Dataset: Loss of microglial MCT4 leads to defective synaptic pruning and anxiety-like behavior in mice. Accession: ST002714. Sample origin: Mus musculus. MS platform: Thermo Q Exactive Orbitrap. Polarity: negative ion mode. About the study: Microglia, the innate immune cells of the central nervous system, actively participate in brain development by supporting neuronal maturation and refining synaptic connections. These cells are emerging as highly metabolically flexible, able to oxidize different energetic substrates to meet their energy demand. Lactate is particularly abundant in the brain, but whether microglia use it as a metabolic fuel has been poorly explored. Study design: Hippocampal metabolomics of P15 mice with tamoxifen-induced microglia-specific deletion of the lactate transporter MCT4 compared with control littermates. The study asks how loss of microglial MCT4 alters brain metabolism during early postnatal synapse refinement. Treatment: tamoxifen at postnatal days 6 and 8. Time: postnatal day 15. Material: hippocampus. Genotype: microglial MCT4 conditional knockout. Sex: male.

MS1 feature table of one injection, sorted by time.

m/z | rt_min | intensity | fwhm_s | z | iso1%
119.035 | 2.59 | 1.1e4 | 3 | - | -
213.076 | 2.59 | 4.2e3 | 9 | - | -
221.081 | 2.59 | 4.1e3 | 6 | - | -
700.528 | 2.59 | 4.0e3 | 7 | - | -
680.548 | 2.59 | 3.5e3 | 6 | - | -
121.059 | 2.59 | 3.1e3 | 3 | - | -
469.291 | 2.61 | 8.2e3 | 8 | - | -
539.325 | 2.61 | 4.6e3 | 15 | - | -
121.028 | 2.62 | 3.5e4 | 11 | - | -
349.205 | 2.62 | 1.4e4 | 3 | - | -
144.030 | 2.62 | 6.1e3 | 6 | - | -
583.512 | 2.63 | 5.8e4 | 3 | 1 | 38
141.019 | 2.63 | 5.0e4 | 3 | - | -
116.923 | 2.63 | 8.0e3 | 17 | - | -
219.175 | 2.63 | 5.1e3 | 4 | - | -
878.496 | 2.63 | 5.1e3 | 20 | - | -
590.338 | 2.63 | 4.9e3 | 7 | - | -
134.864 | 2.63 | 4.8e3 | 4 | - | -
125.059 | 2.63 | 4.5e3 | 15 | - | -
451.324 | 2.63 | 3.7e3 | 4 | - | -
143.106 | 2.63 | 3.6e3 | 16 | - | -
108.019 | 2.63 | 8.8e4 | 2 | - | -
764.523 | 2.63 | 8.5e4 | 21 | 1 | 46
116.024 | 2.63 | 5.9e4 | 5 | - | -
117.019 | 2.63 | 5.2e4 | 2 | - | -
500.278 | 2.63 | 4.7e4 | 4 | 1 | 25
118.003 | 2.63 | 4.5e4 | 5 | - | -
748.527 | 2.63 | 4.1e4 | 34 | 1 | 42
100.998 | 2.63 | 3.4e4 | 3 | - | -
94.003 | 2.63 | 3.2e4 | 3 | - | -
80.000 | 2.63 | 3.2e4 | 3 | - | -
132.019 | 2.63 | 3.1e4 | 5 | - | -
133.014 | 2.63 | 2.6e4 | 5 | - | -
144.019 | 2.63 | 2.5e4 | 8 | - | -
123.030 | 2.63 | 2.3e4 | 5 | - | -
107.011 | 2.63 | 2.1e4 | 6 | - | -
119.024 | 2.63 | 2.1e4 | 5 | - | -
103.016 | 2.63 | 2.0e4 | 3 | - | -
102.008 | 2.63 | 1.8e4 | 6 | - | -
133.998 | 2.63 | 1.4e4 | 8 | - | -
123.019 | 2.63 | 1.4e4 | 2 | - | -
786.507 | 2.63 | 1.2e4 | 13 | - | -
131.011 | 2.63 | 1.1e4 | 15 | - | -
158.010 | 2.63 | 8.5e3 | 5 | - | -
161.009 | 2.63 | 8.4e3 | 12 | - | -
162.041 | 2.63 | 8.1e3 | 7 | - | -
195.041 | 2.63 | 7.3e3 | 6 | - | -
160.014 | 2.63 | 7.3e3 | 9 | - | -
882.528 | 2.63 | 7.2e3 | 22 | - | -
125.899 | 2.63 | 7.1e3 | 4 | - | -
169.014 | 2.63 | 6.6e3 | 11 | - | -
311.295 | 2.63 | 6.0e3 | 3 | - | -
132.006 | 2.63 | 5.9e3 | 5 | - | -
166.015 | 2.63 | 5.0e3 | 6 | - | -
845.609 | 2.63 | 4.4e3 | 6 | - | -
884.536 | 2.63 | 4.0e3 | 5 | - | -
257.139 | 2.63 | 3.9e3 | 5 | - | -
761.580 | 2.63 | 3.8e3 | 9 | - | -
521.219 | 2.63 | 3.4e3 | 6 | - | -
389.350 | 2.64 | 7.6e3 | 48 | - | -
330.291 | 2.64 | 4.3e3 | 7 | - | -
393.286 | 2.64 | 4.1e3 | 15 | - | -
359.171 | 2.64 | 3.9e3 | 17 | - | -
609.528 | 2.66 | 6.6e4 | 1 | 1 | 46
375.274 | 2.66 | 3.0e4 | 2 | - | -
375.220 | 2.66 | 2.1e4 | 3 | - | -
239.059 | 2.66 | 2.1e4 | 2 | - | -
367.244 | 2.66 | 1.9e4 | 1 | - | -
503.209 | 2.66 | 4.7e3 | 10 | - | -
375.325 | 2.66 | 3.8e3 | 3 | - | -
797.533 | 2.67 | 1.2e4 | 7 | - | -
223.118 | 2.67 | 3.1e3 | 3 | - | -
119.035 | 2.67 | 1.2e4 | 2 | - | -
223.073 | 2.67 | 6.4e3 | 11 | - | -
102.955 | 2.68 | 4.3e3 | 6 | - | -
135.893 | 2.69 | 7.4e4 | 3 | - | -
121.028 | 2.69 | 3.7e4 | 8 | - | -
116.931 | 2.69 | 7.3e3 | 25 | - | -
156.990 | 2.69 | 6.6e3 | 15 | - | -
798.536 | 2.69 | 6.6e3 | 5 | - | -
160.934 | 2.69 | 5.5e3 | 17 | - | -
97.064 | 2.69 | 5.3e3 | 13 | - | -
226.996 | 2.69 | 5.1e3 | 33 | - | -
112.014 | 2.69 | 4.6e3 | 13 | - | -
301.129 | 2.69 | 4.6e3 | 9 | - | -
222.120 | 2.69 | 4.4e3 | 9 | - | -
425.267 | 2.69 | 4.1e3 | 6 | - | -
722.513 | 2.70 | 4.6e4 | 32 | 1 | 47
738.508 | 2.70 | 4.2e4 | 15 | 1 | 46
132.899 | 2.70 | 3.8e4 | 3 | - | -
415.306 | 2.70 | 3.4e4 | 2 | - | -
137.890 | 2.70 | 2.3e4 | 3 | - | -
480.309 | 2.70 | 1.8e4 | 12 | - | -
465.306 | 2.70 | 1.5e4 | 51 | - | -
389.275 | 2.70 | 1.5e4 | 3 | - | -
818.591 | 2.70 | 1.1e4 | 15 | 1 | 48
766.531 | 2.70 | 1.1e4 | 18 | - | -
125.899 | 2.70 | 9.9e3 | 10 | - | -
161.912 | 2.70 | 9.3e3 | 3 | - | -
834.529 | 2.70 | 8.4e3 | 9 | - | -
138.889 | 2.70 | 6.4e3 | 23 | - | -
156.000 | 2.70 | 5.9e3 | 27 | - | -
185.057 | 2.70 | 5.9e3 | 4 | - | -
199.097 | 2.70 | 5.7e3 | 29 | - | -
276.029 | 2.70 | 5.7e3 | 25 | - | -
590.338 | 2.70 | 5.2e3 | 3 | - | -
121.059 | 2.70 | 4.9e3 | 4 | - | -
176.057 | 2.70 | 4.9e3 | 9 | - | -
155.070 | 2.70 | 4.8e3 | 9 | - | -
201.088 | 2.70 | 4.8e3 | 3 | - | -
389.357 | 2.70 | 4.0e3 | 5 | - | -
204.088 | 2.70 | 3.9e3 | 5 | - | -
199.170 | 2.70 | 3.8e3 | 8 | - | -
243.087 | 2.70 | 3.7e3 | 11 | - | -
147.945 | 2.70 | 3.4e3 | 5 | - | -
451.324 | 2.71 | 3.3e3 | 6 | - | -
141.019 | 2.72 | 6.1e4 | 2 | - | -
159.030 | 2.72 | 3.3e4 | 3 | - | -
143.035 | 2.72 | 3.0e4 | 2 | - | -
145.014 | 2.72 | 2.8e4 | 5 | - | -
155.035 | 2.72 | 2.7e4 | 5 | - | -
142.015 | 2.72 | 2.2e4 | 3 | - | -
156.030 | 2.72 | 2.2e4 | 4 | - | -
128.011 | 2.72 | 1.9e4 | 3 | - | -
158.035 | 2.72 | 1.5e4 | 9 | - | -
186.041 | 2.72 | 1.4e4 | 5 | - | -
171.030 | 2.72 | 1.2e4 | 12 | - | -
167.035 | 2.72 | 1.0e4 | 8 | - | -
129.032 | 2.72 | 8.6e3 | 11 | - | -
162.030 | 2.72 | 7.0e3 | 11 | - | -
183.041 | 2.72 | 6.3e3 | 14 | - | -
165.018 | 2.72 | 5.8e3 | 14 | - | -
189.041 | 2.72 | 4.9e3 | 4 | - | -
116.971 | 2.73 | 6.2e3 | 23 | - | -
365.247 | 2.74 | 3.7e4 | 2 | - | -
375.274 | 2.74 | 3.0e4 | 2 | - | -
635.544 | 2.74 | 1.6e4 | 2 | - | -
571.512 | 2.74 | 1.5e4 | 4 | - | -
367.244 | 2.74 | 1.5e4 | 2 | - | -
223.118 | 2.75 | 4.8e3 | 4 | - | -
152.045 | 2.75 | 4.6e3 | 2 | - | -
169.086 | 2.75 | 4.5e3 | 9 | - | -
535.350 | 2.75 | 3.4e3 | 5 | - | -
207.011 | 2.75 | 3.2e3 | 9 | - | -
127.075 | 2.75 | 3.0e3 | 7 | - | -
299.113 | 2.75 | 3.0e3 | 6 | - | -
99.018 | 2.76 | 9.2e4 | 2 | - | -
124.014 | 2.76 | 8.8e4 | 2 | - | -
100.998 | 2.76 | 5.7e4 | 2 | - | -
104.024 | 2.76 | 5.1e4 | 3 | - | -
118.003 | 2.76 | 4.8e4 | 2 | - | -
69.008 | 2.76 | 4.5e4 | 3 | - | -
97.003 | 2.76 | 3.9e4 | 2 | - | -
94.003 | 2.76 | 3.8e4 | 4 | - | -
110.034 | 2.76 | 3.4e4 | 3 | - | -
66.008 | 2.76 | 3.1e4 | 3 | - | -
132.019 | 2.76 | 3.0e4 | 7 | - | -
80.000 | 2.76 | 3.0e4 | 5 | - | -
123.030 | 2.76 | 2.8e4 | 3 | - | -
107.011 | 2.76 | 2.6e4 | 3 | - | -
102.008 | 2.76 | 2.5e4 | 5 | - | -
65.997 | 2.76 | 2.5e4 | 3 | - | -
121.998 | 2.76 | 2.2e4 | 2 | - | -
98.023 | 2.76 | 2.0e4 | 3 | - | -
174.041 | 2.76 | 2.0e4 | 5 | - | -
103.016 | 2.76 | 2.0e4 | 3 | - | -
111.019 | 2.76 | 2.0e4 | 2 | - | -
163.025 | 2.76 | 1.9e4 | 8 | - | -
109.003 | 2.76 | 1.8e4 | 4 | - | -
136.014 | 2.76 | 1.8e4 | 9 | - | -
119.035 | 2.76 | 1.8e4 | 3 | - | -
146.046 | 2.76 | 1.5e4 | 2 | - | -
98.034 | 2.76 | 1.4e4 | 2 | - | -
106.003 | 2.76 | 1.4e4 | 6 | - | -
82.016 | 2.76 | 1.1e4 | 5 | - | -
98.011 | 2.76 | 1.1e4 | 4 | - | -
96.019 | 2.76 | 8.2e3 | 8 | - | -
149.009 | 2.76 | 7.9e3 | 5 | - | -
123.038 | 2.76 | 7.1e3 | 5 | - | -
84.019 | 2.76 | 5.6e3 | 4 | - | -
85.003 | 2.76 | 5.6e3 | 8 | - | -
126.029 | 2.76 | 5.4e3 | 8 | - | -
135.055 | 2.76 | 5.4e3 | 14 | - | -
100.003 | 2.76 | 4.9e3 | 4 | - | -
115.075 | 2.76 | 3.9e3 | 9 | - | -
158.054 | 2.76 | 3.1e3 | 3 | - | -
415.306 | 2.78 | 4.2e4 | 3 | - | -
540.330 | 2.78 | 1.1e4 | 17 | - | -
389.260 | 2.78 | 4.1e3 | 7 | - | -
309.174 | 2.78 | 3.6e3 | 9 | - | -
345.155 | 2.78 | 3.6e3 | 13 | - | -
240.081 | 2.78 | 3.1e3 | 5 | - | -
267.233 | 2.79 | 5.5e4 | 3 | 1 | 18
121.028 | 2.79 | 3.3e4 | 3 | - | -
113.034 | 2.79 | 4.4e3 | 6 | - | -
375.261 | 2.79 | 3.2e3 | 4 | - | -
552.273 | 2.79 | 4.1e4 | 4 | 1 | 30
810.506 | 2.79 | 1.4e4 | 13 | 1 | 57
555.349 | 2.79 | 9.0e3 | 14 | - | -
116.923 | 2.79 | 7.2e3 | 5 | - | -
